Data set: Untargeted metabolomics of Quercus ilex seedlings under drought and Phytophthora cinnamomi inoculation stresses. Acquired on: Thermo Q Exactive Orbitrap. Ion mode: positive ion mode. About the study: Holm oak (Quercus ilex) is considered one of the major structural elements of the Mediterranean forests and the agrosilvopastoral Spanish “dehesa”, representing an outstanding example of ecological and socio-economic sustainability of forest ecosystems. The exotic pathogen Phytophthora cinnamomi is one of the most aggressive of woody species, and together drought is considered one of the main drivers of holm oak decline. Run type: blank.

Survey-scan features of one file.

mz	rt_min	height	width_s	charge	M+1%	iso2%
285.1669	11.89	3.2e5	2	-	-	-
312.8881	11.90	5.0e5	44	-	-	-
124.9721	11.90	4.1e5	12	-	-	-
258.9263	11.90	4.1e5	14	-	-	-
267.1927	11.90	3.8e5	2	-	-	-
346.9568	11.90	3.6e5	6	-	-	-
71.9880	11.90	3.5e5	9	-	-	-
123.0801	11.90	7.0e5	141	-	-	-
233.0478	11.90	3.4e5	3	-	-	-
167.0676	11.90	3.0e5	5	-	-	-
133.0394	11.91	7.0e5	9	-	-	-
230.9658	11.91	5.3e5	96	-	-	-
498.8494	11.91	3.8e5	11	-	-	-
223.1299	11.91	3.6e5	6	-	-	-
227.9692	11.91	3.0e5	2	-	-	-
289.9249	11.91	4.8e5	17	-	-	-
227.0885	11.91	3.6e5	26	-	-	-
634.8750	11.92	3.9e5	6	-	-	-
177.9572	11.92	3.1e5	3	-	-	-
275.0733	11.92	2.8e5	3	-	-	-
293.9341	11.92	4.2e5	14	-	-	-
424.8448	11.92	3.8e5	8	-	-	-
684.2018	11.93	1.1e6	2	1	62	-
201.0995	11.93	8.5e5	11	-	-	-
316.2114	11.93	5.6e5	33	-	-	-
251.1249	11.93	4.5e5	7	-	-	-
403.1905	11.93	4.4e5	5	-	-	-
185.9583	11.93	3.7e5	7	-	-	-
331.1583	11.93	3.4e5	2	-	-	-
418.8791	11.93	1.2e6	102	-	-	-
159.0154	11.93	9.5e5	3	-	-	-
465.3909	11.94	8.2e5	2	-	-	-
159.9689	11.94	4.2e5	5	-	-	-
928.6938	11.94	3.9e5	5	-	-	-
85.9628	11.94	3.5e5	2	-	-	-
241.1770	11.94	3.2e5	3	-	-	-
221.9376	11.94	4.9e5	13	-	-	-
253.1770	11.94	4.3e5	5	-	-	-
242.9248	11.94	3.8e5	3	-	-	-
193.0083	11.94	3.8e5	7	-	-	-
